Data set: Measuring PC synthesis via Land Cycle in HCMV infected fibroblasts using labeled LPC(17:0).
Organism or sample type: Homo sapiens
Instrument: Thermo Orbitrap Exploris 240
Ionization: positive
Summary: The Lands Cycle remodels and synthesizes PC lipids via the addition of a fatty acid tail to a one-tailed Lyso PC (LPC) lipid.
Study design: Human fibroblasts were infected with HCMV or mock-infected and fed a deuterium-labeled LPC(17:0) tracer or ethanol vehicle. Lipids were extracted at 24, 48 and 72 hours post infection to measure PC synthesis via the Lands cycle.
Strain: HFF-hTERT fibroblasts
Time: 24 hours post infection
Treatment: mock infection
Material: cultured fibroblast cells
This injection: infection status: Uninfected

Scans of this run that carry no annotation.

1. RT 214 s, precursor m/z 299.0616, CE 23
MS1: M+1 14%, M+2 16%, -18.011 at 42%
<pre>
96.0297;31
199.0731;100
202.0895;57
222.7815;26
225.1279;51
273.7299;27
277.9613;36
299.0625;67
</pre>

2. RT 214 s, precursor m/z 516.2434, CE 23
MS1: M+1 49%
<pre>
106.8740;3
143.9999;3
194.8352;3
228.9624;4
255.2782;3
371.9013;3
516.2429;100
</pre>

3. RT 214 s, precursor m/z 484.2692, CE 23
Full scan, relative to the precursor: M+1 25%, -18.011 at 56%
<pre>
113.9896;87
116.0331;72
125.9108;79
221.7871;79
228.9614;100
390.3980;76
</pre>

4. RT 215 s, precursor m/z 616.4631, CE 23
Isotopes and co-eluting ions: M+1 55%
<pre>
76.0334;82
85.1174;76
113.8879;73
117.0911;100
557.5217;71
605.3379;73
</pre>

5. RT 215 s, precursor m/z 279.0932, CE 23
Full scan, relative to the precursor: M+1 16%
<pre>
63.9628;5
154.8070;6
167.1736;5
265.9036;5
279.0931;100
</pre>

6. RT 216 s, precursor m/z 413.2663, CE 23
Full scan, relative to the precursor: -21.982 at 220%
<pre>
74.0292;14
91.0516;14
114.0595;14
120.1448;13
127.9883;14
136.0958;13
168.0658;14
202.9502;14
413.2662;100
</pre>

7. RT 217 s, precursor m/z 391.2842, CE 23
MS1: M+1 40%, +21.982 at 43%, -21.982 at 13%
<pre>
77.0246;89
88.9782;87
105.0366;71
166.0196;81
300.2670;100
</pre>

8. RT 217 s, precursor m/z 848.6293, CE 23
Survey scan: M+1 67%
<pre>
91.0286;74
105.1353;86
126.1284;72
129.0058;78
573.0465;96
578.2280;100
</pre>

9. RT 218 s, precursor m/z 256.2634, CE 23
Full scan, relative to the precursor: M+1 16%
<pre>
202.0775;1
256.2632;100
</pre>

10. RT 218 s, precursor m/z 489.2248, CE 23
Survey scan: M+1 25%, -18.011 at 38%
<pre>
68.0176;5
75.9188;5
84.9653;5
90.9915;5
107.0606;6
202.0774;35
473.2409;5
489.2247;100
</pre>

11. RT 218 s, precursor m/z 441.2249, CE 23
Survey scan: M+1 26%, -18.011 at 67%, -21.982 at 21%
<pre>
202.0777;18
228.9643;3
285.8163;3
441.2243;100
</pre>

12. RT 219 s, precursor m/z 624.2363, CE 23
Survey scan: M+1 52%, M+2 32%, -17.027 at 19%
<pre>
202.0781;100
203.0847;23
228.9623;23
282.9267;22
382.3365;20
484.2889;19
584.6413;20
</pre>

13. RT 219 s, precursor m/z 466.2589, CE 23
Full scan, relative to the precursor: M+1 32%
<pre>
78.9536;23
78.9931;30
156.8607;31
202.0782;100
219.8497;34
316.3817;27
358.9192;27
368.2942;30
449.7869;27
</pre>

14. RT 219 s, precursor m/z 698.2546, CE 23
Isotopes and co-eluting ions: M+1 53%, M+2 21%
<pre>
80.9480;17
107.9672;17
202.0777;100
295.1046;18
</pre>

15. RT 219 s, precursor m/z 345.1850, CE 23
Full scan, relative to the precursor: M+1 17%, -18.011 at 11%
<pre>
84.9174;18
101.0629;20
106.8985;16
125.8385;18
202.0772;100
309.6667;20
331.9426;17
</pre>

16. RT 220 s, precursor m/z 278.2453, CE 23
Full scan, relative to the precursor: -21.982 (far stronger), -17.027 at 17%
<pre>
108.1365;15
166.0394;15
199.9168;15
202.0780;100
278.2454;35
</pre>

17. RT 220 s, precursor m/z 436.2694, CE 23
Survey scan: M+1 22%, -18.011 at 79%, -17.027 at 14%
<pre>
52.0593;96
68.0175;100
135.0905;98
398.6760;94
433.1188;93
</pre>

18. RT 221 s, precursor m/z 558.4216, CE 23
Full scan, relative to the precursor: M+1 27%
<pre>
60.4886;100
61.4082;76
65.5758;73
67.8134;71
79.3239;92
80.8670;79
115.4455;83
120.1931;73
123.3179;75
194.5241;80
218.2027;88
281.1460;75
</pre>

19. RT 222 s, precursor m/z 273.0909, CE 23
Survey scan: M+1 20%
<pre>
64.9205;3
273.0910;100
</pre>

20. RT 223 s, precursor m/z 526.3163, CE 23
<pre>
100.9536;77
156.8145;92
171.1073;81
219.0984;74
249.8342;100
420.1996;77
</pre>

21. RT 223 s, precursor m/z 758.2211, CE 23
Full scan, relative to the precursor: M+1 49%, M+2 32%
<pre>
80.9452;5
80.9480;11
107.9674;5
149.0453;9
167.0556;9
221.0847;22
225.0428;7
228.9717;6
239.0958;18
277.8331;5
281.0508;41
295.1037;14
299.0616;100
300.0636;5
337.2486;5
341.0182;11
355.0704;41
359.0280;38
415.0364;43
429.0884;72
503.1075;51
</pre>

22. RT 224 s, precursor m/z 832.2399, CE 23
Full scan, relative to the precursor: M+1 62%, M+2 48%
<pre>
107.9671;9
149.0451;9
171.0447;8
202.0893;13
204.1476;8
221.0856;14
239.0951;13
271.8293;8
281.0525;14
299.0612;22
314.8455;8
355.0696;100
359.0279;12
429.0901;18
592.0717;10
605.5057;9
754.9290;9
821.9451;9
</pre>

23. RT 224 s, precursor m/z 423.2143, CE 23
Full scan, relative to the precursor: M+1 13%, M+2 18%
<pre>
91.0715;6
157.0559;6
165.0173;5
258.7348;5
410.0644;6
423.2139;100
</pre>

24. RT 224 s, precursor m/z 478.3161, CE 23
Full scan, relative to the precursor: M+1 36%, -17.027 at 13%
<pre>
60.9629;96
74.0369;84
78.0015;83
117.0779;81
133.8784;100
216.8868;97
353.9075;91
</pre>

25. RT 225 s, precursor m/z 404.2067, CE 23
<pre>
50.0614;86
78.1807;79
78.6160;79
82.7949;100
88.9778;87
92.6152;75
96.7331;79
114.3107;74
129.5148;83
133.6399;73
285.3309;82
</pre>

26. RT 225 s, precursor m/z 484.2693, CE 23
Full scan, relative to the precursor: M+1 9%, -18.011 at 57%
<pre>
69.9633;39
108.8753;45
243.7246;42
274.0403;46
286.9622;48
385.0540;41
472.9989;39
484.2742;100
</pre>

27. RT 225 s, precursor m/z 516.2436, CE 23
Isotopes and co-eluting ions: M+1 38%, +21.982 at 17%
<pre>
97.9497;4
108.0029;4
183.1244;4
228.9702;6
285.0688;5
288.1388;4
516.2433;100
</pre>

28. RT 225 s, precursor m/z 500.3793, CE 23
<pre>
56.0131;83
59.0314;91
107.0519;90
144.0903;100
216.1310;86
284.9591;87
291.3365;90
356.8341;95
</pre>

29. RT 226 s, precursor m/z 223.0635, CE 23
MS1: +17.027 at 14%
<pre>
91.8670;10
95.0277;11
131.9740;10
174.0557;10
223.0635;100
</pre>

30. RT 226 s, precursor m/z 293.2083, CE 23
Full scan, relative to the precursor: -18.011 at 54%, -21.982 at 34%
<pre>
96.1259;11
288.1416;10
293.2092;100
</pre>

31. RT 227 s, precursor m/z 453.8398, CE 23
<pre>
63.9020;82
87.8851;87
95.0203;100
380.0314;99
</pre>

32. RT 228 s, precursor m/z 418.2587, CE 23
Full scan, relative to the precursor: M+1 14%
<pre>
76.9134;84
138.1240;94
220.8753;86
245.1363;100
</pre>

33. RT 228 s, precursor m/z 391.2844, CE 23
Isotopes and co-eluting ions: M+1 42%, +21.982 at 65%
<pre>
80.0367;79
88.9783;86
89.8742;76
227.9686;83
243.9290;80
258.9820;82
332.0826;100
</pre>

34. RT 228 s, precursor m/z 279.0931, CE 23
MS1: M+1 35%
<pre>
88.9784;7
94.0466;6
279.0933;100
</pre>

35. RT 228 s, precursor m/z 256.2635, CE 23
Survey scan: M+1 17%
<pre>
256.2634;100
</pre>

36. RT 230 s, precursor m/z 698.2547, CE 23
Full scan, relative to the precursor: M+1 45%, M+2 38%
<pre>
73.9238;60
122.9114;60
144.0699;60
228.9675;100
278.6965;65
369.1236;64
375.1518;57
416.9180;68
620.6444;55
</pre>

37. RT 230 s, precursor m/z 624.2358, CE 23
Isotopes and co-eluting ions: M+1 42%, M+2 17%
<pre>
93.0037;52
130.1349;41
143.1454;52
210.8468;45
228.9698;100
327.0552;44
487.4662;44
</pre>

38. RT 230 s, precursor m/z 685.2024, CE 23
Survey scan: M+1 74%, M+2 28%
<pre>
80.9477;24
82.0574;22
105.8761;24
355.0704;29
356.0709;32
358.0670;25
430.0905;48
431.0884;65
432.0870;100
586.2994;25
</pre>

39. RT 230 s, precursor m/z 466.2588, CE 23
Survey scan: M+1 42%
<pre>
70.8938;93
98.1265;100
101.0566;93
151.1578;97
206.2117;90
247.3133;99
</pre>

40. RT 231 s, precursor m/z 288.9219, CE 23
<pre>
59.0257;87
74.0881;100
</pre>

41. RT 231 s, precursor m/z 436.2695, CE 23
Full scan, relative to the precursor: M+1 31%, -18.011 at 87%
<pre>
88.9780;94
105.1323;88
293.2008;94
328.8814;87
387.8389;100
</pre>

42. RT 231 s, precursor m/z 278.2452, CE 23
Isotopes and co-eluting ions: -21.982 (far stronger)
<pre>
67.9356;37
127.9634;37
166.0667;44
278.2456;100
</pre>

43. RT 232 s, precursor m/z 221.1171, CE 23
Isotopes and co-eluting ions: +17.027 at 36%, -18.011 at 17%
<pre>
63.0035;4
90.9768;15
202.0896;8
221.1172;100
</pre>

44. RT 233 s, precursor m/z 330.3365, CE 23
<pre>
187.1122;15
188.1153;25
202.0779;38
270.1934;12
330.3369;100
</pre>

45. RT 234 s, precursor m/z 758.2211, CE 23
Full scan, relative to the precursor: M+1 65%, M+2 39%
<pre>
80.9480;8
112.9065;5
149.0448;13
167.0557;16
202.0784;24
203.0815;7
221.0849;18
223.0239;5
225.0434;10
239.0956;23
281.0513;25
299.0617;100
341.0177;12
355.0706;42
359.0286;34
392.0711;5
415.0362;44
429.0883;61
475.0024;6
503.1063;47
758.2194;11
</pre>

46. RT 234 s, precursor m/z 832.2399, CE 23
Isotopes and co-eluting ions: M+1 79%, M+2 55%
<pre>
102.0108;9
107.9672;9
112.9302;8
197.7677;8
202.0775;44
221.0844;10
239.0959;9
281.0530;14
293.9276;8
299.0623;21
355.0703;100
429.0874;16
558.3685;10
573.2100;9
</pre>

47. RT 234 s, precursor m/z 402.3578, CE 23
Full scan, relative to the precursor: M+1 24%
<pre>
52.0539;5
85.0707;5
92.8781;5
109.9391;5
148.1498;6
148.8718;5
202.0779;34
205.0229;6
228.9701;9
283.2632;49
293.0970;5
298.8407;5
301.0542;5
402.3577;100
</pre>

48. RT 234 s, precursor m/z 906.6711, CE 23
<pre>
119.9449;18
178.9745;19
202.0777;100
284.0252;19
292.9774;20
293.2295;19
300.8071;20
324.2693;18
355.0704;77
429.0899;49
</pre>

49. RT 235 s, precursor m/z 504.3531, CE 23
<pre>
120.0850;16
166.8401;16
202.0781;100
292.7813;18
299.0615;24
300.0621;19
416.0372;21
</pre>

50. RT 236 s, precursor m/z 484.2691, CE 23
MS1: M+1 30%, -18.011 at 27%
<pre>
63.6724;18
64.1163;18
68.0495;20
83.1904;20
189.7543;20
203.1815;22
419.5680;21
484.2743;100
</pre>

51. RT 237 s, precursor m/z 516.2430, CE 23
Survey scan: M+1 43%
<pre>
228.9681;5
309.1968;5
337.8537;5
364.3202;4
457.2321;10
516.2430;100
</pre>

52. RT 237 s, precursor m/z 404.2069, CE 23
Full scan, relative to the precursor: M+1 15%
<pre>
95.0879;99
143.9940;82
301.3439;100
301.8993;90
339.3853;80
</pre>

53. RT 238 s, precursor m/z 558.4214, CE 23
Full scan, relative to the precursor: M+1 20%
<pre>
80.0212;47
89.0600;48
150.0644;49
168.0206;47
202.0895;100
244.2842;53
</pre>

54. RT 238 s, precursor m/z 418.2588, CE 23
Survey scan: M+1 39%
<pre>
51.0716;78
55.0032;99
72.9813;87
133.9175;100
360.2143;88
</pre>

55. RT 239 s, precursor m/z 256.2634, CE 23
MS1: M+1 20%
<pre>
256.2632;100
</pre>

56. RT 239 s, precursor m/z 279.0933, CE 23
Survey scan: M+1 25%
<pre>
279.0931;100
279.1575;6
279.1958;7
279.2314;13
</pre>

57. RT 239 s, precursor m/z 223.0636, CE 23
<pre>
82.9209;12
95.9737;14
105.0713;14
188.9230;11
202.0893;20
223.0638;100
</pre>

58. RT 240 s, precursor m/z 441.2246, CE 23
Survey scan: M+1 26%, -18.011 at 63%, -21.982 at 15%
<pre>
63.9690;3
228.9681;3
295.0538;3
302.1008;3
303.0470;3
324.0762;3
346.0697;2
441.2243;100
</pre>

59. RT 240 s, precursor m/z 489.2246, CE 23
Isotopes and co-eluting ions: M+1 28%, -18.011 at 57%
<pre>
67.9229;4
151.8368;4
213.1708;4
228.9681;7
370.2646;4
451.3305;4
489.2250;100
</pre>

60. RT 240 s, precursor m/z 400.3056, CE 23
<pre>
103.8270;96
126.2661;96
130.2597;98
144.0012;100
190.3050;96
282.2066;97
</pre>

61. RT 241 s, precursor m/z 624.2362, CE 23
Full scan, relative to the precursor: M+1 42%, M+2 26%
<pre>
202.0894;100
228.9674;89
327.3960;43
471.1986;50
547.1037;45
614.5416;58
</pre>

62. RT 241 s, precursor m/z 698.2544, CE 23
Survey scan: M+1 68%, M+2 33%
<pre>
76.0760;82
80.9480;100
221.0514;86
238.2697;73
374.9954;81
</pre>

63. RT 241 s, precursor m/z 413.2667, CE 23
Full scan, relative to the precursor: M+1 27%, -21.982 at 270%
<pre>
83.9777;6
202.0895;14
250.8259;8
301.1405;14
307.0063;8
413.2657;100
</pre>
